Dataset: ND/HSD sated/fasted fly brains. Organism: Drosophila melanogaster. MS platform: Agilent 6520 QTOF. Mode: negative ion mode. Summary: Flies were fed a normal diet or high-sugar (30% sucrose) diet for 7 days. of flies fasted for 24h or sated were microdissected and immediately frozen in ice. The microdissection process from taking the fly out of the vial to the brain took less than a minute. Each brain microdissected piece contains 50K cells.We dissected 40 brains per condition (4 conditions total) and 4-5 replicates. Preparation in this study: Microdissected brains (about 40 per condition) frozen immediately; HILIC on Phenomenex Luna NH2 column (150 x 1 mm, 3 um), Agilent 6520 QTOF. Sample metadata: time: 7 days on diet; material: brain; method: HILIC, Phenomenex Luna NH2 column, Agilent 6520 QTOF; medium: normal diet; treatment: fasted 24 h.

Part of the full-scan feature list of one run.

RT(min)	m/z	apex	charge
27.07	656.793	2.8e3	-
27.07	288.910	2.5e3	-
27.07	596.818	2.2e3	-
27.09	292.891	1.9e4	-
27.09	310.902	8.8e3	1
27.09	338.896	7.1e3	1
27.09	414.874	6.4e3	-
27.09	395.868	5.8e3	-
27.09	955.969	4.9e3	-
27.09	207.070	4.1e3	-
27.09	274.881	4.1e3	-
27.11	474.842	2.0e4	1
27.11	500.839	3.4e3	1
27.11	257.927	3.1e3	-
27.12	535.809	3.2e3	-
27.14	517.852	3.5e3	-
27.14	415.877	2.4e3	-
27.16	475.849	7.2e3	-
27.16	578.816	5.6e3	-
27.16	519.856	2.6e3	-
27.17	456.843	7.4e3	1
27.17	312.917	3.7e3	-
27.19	396.874	2.4e4	-
27.19	370.878	5.4e3	-
27.19	352.871	5.3e3	-
27.19	439.884	2.6e3	-
27.21	518.860	6.2e3	-
27.26	395.868	6.0e3	-
27.26	352.858	4.2e3	-
27.27	172.958	5.9e4	-
27.27	258.921	9.6e3	1
27.27	337.898	8.7e3	-
27.27	173.958	6.1e3	-
27.27	370.869	5.0e3	-
27.27	293.891	3.8e3	-
27.29	154.947	4.1e4	-
27.29	232.925	2.1e4	-
27.29	165.019	1.1e4	-
27.29	310.902	7.3e3	1
27.29	338.897	7.0e3	-
27.29	440.872	4.9e3	-
27.29	233.924	3.4e3	-
27.29	225.011	3.3e3	2
27.29	234.922	3.3e3	-
27.29	500.839	3.3e3	-
27.29	318.888	2.5e3	-
27.29	194.941	2.2e3	-
27.31	136.937	1.0e4	-
27.31	335.902	9.0e3	-
27.31	518.849	6.0e3	-
27.31	398.863	5.7e3	-
27.31	274.881	3.5e3	-
27.31	439.876	2.9e3	-
27.32	294.890	3.3e3	-
27.34	923.734	2.9e3	3
27.34	270.882	2.1e3	-
27.39	210.925	3.6e3	-
27.41	519.849	2.6e3	-
27.42	695.465	3.0e3	1
27.42	851.417	2.7e3	1
27.44	853.433	3.9e3	1
27.46	697.481	3.8e3	1
27.46	210.923	3.4e3	-
27.47	414.874	6.3e3	-
27.51	248.973	8.7e3	-
27.52	699.494	2.4e3	1
27.56	257.925	2.5e3	-
27.66	536.807	2.5e3	-
27.67	270.884	2.1e3	-
27.85	210.925	3.3e3	-
28.07	412.824	4.8e3	-
28.09	293.891	2.2e3	-
28.10	474.842	2.0e4	1
28.10	579.816	2.5e3	-
28.10	270.881	2.2e3	-
28.10	458.830	2.1e3	-
28.12	396.865	2.3e4	1
28.12	210.925	4.2e3	-
28.12	194.939	2.3e3	-
28.15	534.809	7.3e3	-
28.15	473.845	4.8e3	-
28.15	552.819	2.3e3	-
28.17	456.832	6.9e3	1
28.17	430.834	2.1e3	-
28.19	288.909	3.2e3	-
28.92	165.020	2.8e3	-
28.99	165.018	2.8e3	1
29.89	248.975	2.3e3	-
30.05	270.881	2.2e3	-
31.67	210.922	2.4e3	-
32.84	475.841	2.7e3	-
32.95	983.995	2.2e3	-
33.49	210.924	2.8e3	-
33.50	210.926	2.6e3	-
34.02	192.903	2.1e3	-
34.05	210.923	3.5e3	-
34.07	208.069	2.3e3	-
34.42	285.099	2.1e3	-
35.02	210.926	3.1e3	-
35.72	194.937	2.2e3	-
